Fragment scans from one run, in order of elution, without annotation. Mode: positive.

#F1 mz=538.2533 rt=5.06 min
148.005 = 8
331.134 = 3
502.227 = 20
503.224 = 4
520.242 = 27
521.244 = 3
522.248 = 3
530.228 = 3
536.225 = 7
538.254 = 100

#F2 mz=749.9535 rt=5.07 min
464.282 = 100
465.285 = 33
466.285 = 10
482.292 = 30
483.288 = 7
484.302 = 5
500.309 = 6
501.292 = 4

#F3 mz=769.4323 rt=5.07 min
339.257 = 8
464.282 = 100
465.285 = 34
466.286 = 10
482.290 = 22
484.324 = 9
504.288 = 8
522.290 = 19
523.291 = 10
538.269 = 8

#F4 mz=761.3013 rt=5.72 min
184.047 = 9
184.072 = 100
205.131 = 4
286.126 = 5
298.118 = 3
299.136 = 82
300.143 = 18
301.157 = 4
475.164 = 30
588.268 = 3

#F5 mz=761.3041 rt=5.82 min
184.071 = 31
299.137 = 100
300.140 = 23
301.149 = 3
475.167 = 31
476.166 = 6

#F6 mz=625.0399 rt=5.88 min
393.968 = 3
455.989 = 4
475.991 = 4
477.987 = 6
540.005 = 12
541.007 = 4
558.017 = 5
622.029 = 100
623.033 = 26

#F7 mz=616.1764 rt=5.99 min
143.004 = 9
277.069 = 12
311.262 = 18
382.896 = 7
437.195 = 17
462.238 = 7
557.161 = 34
558.174 = 14
614.227 = 10
616.175 = 100

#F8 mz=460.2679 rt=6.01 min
91.054 = 7
100.946 = 6
107.084 = 32
119.084 = 100
120.094 = 9
133.054 = 5
135.084 = 30
161.127 = 6
173.072 = 5
250.932 = 6

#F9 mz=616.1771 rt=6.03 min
220.040 = 4
273.224 = 5
439.225 = 3
462.260 = 6
555.160 = 3
557.162 = 55
558.170 = 13
559.151 = 5
614.189 = 11
616.177 = 100

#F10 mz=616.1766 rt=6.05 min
188.091 = 6
281.228 = 4
311.257 = 12
555.171 = 6
556.176 = 6
557.161 = 57
558.166 = 23
559.169 = 4
614.181 = 6
616.175 = 100

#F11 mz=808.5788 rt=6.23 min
104.103 = 8
136.087 = 4
182.963 = 6
184.072 = 100
185.080 = 14
326.268 = 5
494.314 = 4
516.308 = 12
548.252 = 4
724.939 = 5

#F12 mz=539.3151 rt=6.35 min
86.094 = 6
104.106 = 22
146.981 = 68
184.074 = 11
240.102 = 23
337.273 = 63
338.279 = 9
359.253 = 9
483.249 = 100
539.311 = 7

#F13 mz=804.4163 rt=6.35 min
104.107 = 11
146.981 = 16
184.045 = 14
184.074 = 100
337.273 = 12
339.287 = 23
483.242 = 15
520.332 = 8
542.323 = 33
558.312 = 15

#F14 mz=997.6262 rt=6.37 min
104.107 = 8
184.074 = 100
191.118 = 5
502.327 = 5
507.244 = 7
520.336 = 42
521.338 = 21
522.341 = 8
566.325 = 4
859.955 = 5

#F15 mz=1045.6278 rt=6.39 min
104.099 = 10
184.073 = 100
185.072 = 11
520.344 = 32
521.338 = 8
524.285 = 8
526.310 = 7
542.334 = 8
544.340 = 76
545.347 = 19

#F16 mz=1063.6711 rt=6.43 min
104.107 = 16
184.074 = 12
520.341 = 100
521.344 = 30
542.324 = 27
543.328 = 8
544.342 = 93
545.345 = 23
546.351 = 6
1063.679 = 41

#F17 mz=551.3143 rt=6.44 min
104.106 = 100
105.108 = 11
184.078 = 17
240.104 = 12
337.276 = 9
502.328 = 20
503.320 = 12
520.337 = 13
521.778 = 11
526.318 = 12

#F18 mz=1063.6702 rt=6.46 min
104.106 = 11
184.072 = 10
520.340 = 100
521.341 = 26
522.346 = 5
542.322 = 8
544.339 = 91
545.343 = 31
546.347 = 4
1063.675 = 44

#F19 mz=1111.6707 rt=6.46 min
104.107 = 51
184.076 = 20
542.339 = 16
544.344 = 74
544.358 = 77
545.337 = 39
566.319 = 16
568.347 = 100
569.352 = 34
1111.679 = 27

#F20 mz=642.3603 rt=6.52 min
122.057 = 10
140.072 = 11
151.075 = 19
152.072 = 23
188.091 = 60
206.101 = 12
339.290 = 100
340.292 = 14
540.300 = 9
558.324 = 25

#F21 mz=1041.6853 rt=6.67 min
104.107 = 21
184.073 = 22
496.282 = 7
496.341 = 100
497.344 = 27
518.319 = 13
519.325 = 5
546.357 = 93
547.361 = 28
1041.692 = 34

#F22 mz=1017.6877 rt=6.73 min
104.105 = 28
184.075 = 100
185.075 = 13
496.337 = 82
497.341 = 26
522.359 = 67
523.369 = 18
544.343 = 11
625.461 = 11
1017.698 = 25

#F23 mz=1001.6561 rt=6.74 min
184.073 = 100
185.074 = 5
480.303 = 3
522.355 = 90
523.360 = 23
524.360 = 5

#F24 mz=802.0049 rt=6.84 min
104.106 = 100
184.071 = 9
485.247 = 11
522.355 = 19
542.335 = 6
544.335 = 49
545.336 = 11
801.997 = 6

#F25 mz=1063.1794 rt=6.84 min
104.106 = 46
522.357 = 43
544.198 = 10
544.341 = 100
545.339 = 22

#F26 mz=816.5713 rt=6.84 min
104.108 = 40
105.110 = 5
184.074 = 22
485.264 = 54
486.263 = 12
522.358 = 6
544.268 = 6
544.337 = 100
545.342 = 46
546.352 = 5

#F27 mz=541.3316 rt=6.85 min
104.107 = 100
105.108 = 4
146.981 = 7
184.073 = 7
240.101 = 4
339.288 = 12
485.169 = 4
485.263 = 79
486.267 = 11
504.348 = 10

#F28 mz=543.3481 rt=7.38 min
86.098 = 6
104.108 = 64
105.110 = 6
146.979 = 9
296.056 = 3
341.309 = 7
487.282 = 100
488.275 = 3
506.370 = 4

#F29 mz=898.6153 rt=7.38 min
104.106 = 30
487.279 = 17
488.287 = 3
546.355 = 100
547.356 = 30
548.301 = 3
548.362 = 4

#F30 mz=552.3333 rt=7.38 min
104.110 = 15
184.072 = 100
185.071 = 12
205.123 = 6
282.007 = 8
367.309 = 7
447.219 = 7
506.361 = 13
524.368 = 16
526.266 = 8

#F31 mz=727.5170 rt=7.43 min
104.106 = 7
145.106 = 6
146.986 = 6
184.071 = 68
317.180 = 12
335.196 = 6
340.237 = 5
375.250 = 100
376.251 = 12
391.222 = 7

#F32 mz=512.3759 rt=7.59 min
223.048 = 32
230.136 = 28
311.191 = 90
311.257 = 39
312.195 = 30
329.199 = 23
348.245 = 100
348.747 = 29
367.215 = 34
385.228 = 26

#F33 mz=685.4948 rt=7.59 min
219.213 = 26
237.223 = 70
311.260 = 44
329.271 = 23
351.253 = 26
352.256 = 45
353.259 = 37
383.192 = 22
385.191 = 100
387.187 = 30

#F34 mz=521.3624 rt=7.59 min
104.109 = 30
184.072 = 91
219.213 = 42
237.220 = 100
311.258 = 45
327.161 = 37
383.187 = 28
385.189 = 72
386.184 = 26
387.188 = 27

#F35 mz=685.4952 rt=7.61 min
219.211 = 31
237.221 = 100
311.260 = 48
329.271 = 21
351.253 = 32
352.254 = 48
353.258 = 38
383.192 = 35
385.189 = 91
387.187 = 37

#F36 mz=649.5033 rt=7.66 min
184.080 = 10
321.241 = 100
322.244 = 26
323.246 = 5
421.190 = 5
467.381 = 7

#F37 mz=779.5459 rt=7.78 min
86.093 = 3
184.073 = 100
401.188 = 3
401.268 = 90
402.272 = 24

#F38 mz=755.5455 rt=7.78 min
184.074 = 100
377.266 = 22
378.272 = 7
401.268 = 79
402.270 = 19

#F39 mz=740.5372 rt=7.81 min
245.226 = 34
263.237 = 100
264.241 = 30
313.094 = 19
337.275 = 33
409.198 = 18
411.205 = 62
412.208 = 23
413.203 = 39
414.207 = 17

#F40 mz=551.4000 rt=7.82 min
109.102 = 16
131.002 = 17
263.237 = 23
319.195 = 29
337.203 = 59
338.212 = 18
374.260 = 100
374.763 = 45
375.268 = 17
393.239 = 32

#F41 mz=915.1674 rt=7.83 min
263.238 = 48
383.247 = 100
383.748 = 46
384.246 = 49
384.746 = 20
409.204 = 20
411.205 = 40
560.387 = 52
560.886 = 36
561.387 = 31

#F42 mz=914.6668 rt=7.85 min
245.224 = 27
263.236 = 100
337.274 = 56
383.245 = 91
383.748 = 39
384.243 = 55
409.205 = 33
411.206 = 58
413.204 = 40
560.388 = 36

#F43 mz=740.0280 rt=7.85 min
184.073 = 11
245.225 = 28
263.237 = 100
264.241 = 16
337.272 = 34
338.280 = 10
409.198 = 15
411.205 = 73
412.204 = 18
413.207 = 38

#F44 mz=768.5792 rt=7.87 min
91.057 = 4
184.075 = 100
185.077 = 22
186.081 = 4
203.179 = 4
204.093 = 4
337.210 = 5
341.311 = 9
625.528 = 4
627.525 = 11

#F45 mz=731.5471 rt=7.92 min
184.074 = 63
185.075 = 4
377.267 = 100
378.271 = 22
379.271 = 3

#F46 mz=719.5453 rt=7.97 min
184.074 = 19
365.268 = 40
366.274 = 8
377.267 = 100
378.267 = 22
379.274 = 4
577.514 = 4
578.515 = 3

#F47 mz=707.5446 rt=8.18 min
124.999 = 3
184.073 = 55
313.270 = 5
331.282 = 4
353.268 = 100
354.268 = 16
377.265 = 62
378.267 = 11
379.284 = 75
380.290 = 13

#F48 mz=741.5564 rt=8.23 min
265.253 = 31
339.292 = 19
379.283 = 61
380.288 = 85
381.289 = 74
382.290 = 18
385.262 = 100
385.766 = 45
386.263 = 44
413.221 = 26

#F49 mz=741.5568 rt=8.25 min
184.073 = 22
265.254 = 30
379.284 = 66
380.286 = 100
381.287 = 82
382.290 = 20
385.263 = 71
385.763 = 24
386.261 = 42
413.221 = 41

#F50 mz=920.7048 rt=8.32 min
265.253 = 22
357.300 = 33
385.262 = 100
385.762 = 47
386.260 = 49
386.762 = 25
413.222 = 27
563.409 = 43
563.911 = 27
564.408 = 28

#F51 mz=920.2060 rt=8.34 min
265.251 = 24
357.300 = 40
385.261 = 100
385.763 = 36
386.260 = 45
386.761 = 28
413.220 = 38
563.408 = 51
563.911 = 38
564.409 = 37

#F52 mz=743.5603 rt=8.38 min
184.073 = 100
245.033 = 9
247.240 = 12
265.254 = 9
339.289 = 8
413.226 = 22
415.225 = 8
603.548 = 8
605.544 = 10
743.568 = 39

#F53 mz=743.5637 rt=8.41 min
184.075 = 100
265.254 = 6
319.106 = 7
339.290 = 7
340.293 = 8
413.223 = 13
561.427 = 6
603.547 = 8
605.562 = 12
743.558 = 19

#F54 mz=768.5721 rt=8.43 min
91.051 = 3
95.087 = 4
112.117 = 4
175.121 = 3
184.074 = 100
185.078 = 12
337.191 = 4
627.542 = 12
628.526 = 10
629.545 = 4

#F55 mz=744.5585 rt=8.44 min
109.105 = 6
184.075 = 100
185.079 = 7
248.255 = 6
266.256 = 7
419.283 = 7
603.539 = 16
603.742 = 6
605.547 = 19
744.568 = 9

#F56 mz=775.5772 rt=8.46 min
184.074 = 49
339.286 = 4
376.323 = 5
377.271 = 5
379.286 = 11
380.286 = 5
419.203 = 5
419.276 = 100
420.279 = 22
421.274 = 3

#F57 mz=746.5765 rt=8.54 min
107.087 = 5
184.073 = 100
603.552 = 13
604.541 = 8
605.448 = 4
605.561 = 15
606.540 = 7

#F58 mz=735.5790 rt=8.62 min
184.074 = 100
185.076 = 11
377.265 = 5
379.283 = 35
380.283 = 8

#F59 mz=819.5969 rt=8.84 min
184.040 = 4
184.076 = 55
185.085 = 5
421.293 = 100
422.295 = 28

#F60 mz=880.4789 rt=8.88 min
184.070 = 8
268.008 = 14
269.002 = 7
283.026 = 8
284.000 = 28
284.998 = 7
305.982 = 100
306.975 = 8
307.944 = 7
880.483 = 17

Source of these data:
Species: Mus musculus
Instrument: maXis
Run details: health: healthy; extract: methanol-water (7:3); background: antibiotic treated (ampicillin, vancomycin, neomycin, metronidazole); material: gall bladder; treatment: gavage of phenylalanocholic, leucocholic and tyrosocholic acid mix; method: C18 reverse phase, ESI positive, maXis Impact HD
Dataset: Antibiotic Mice All Tissue
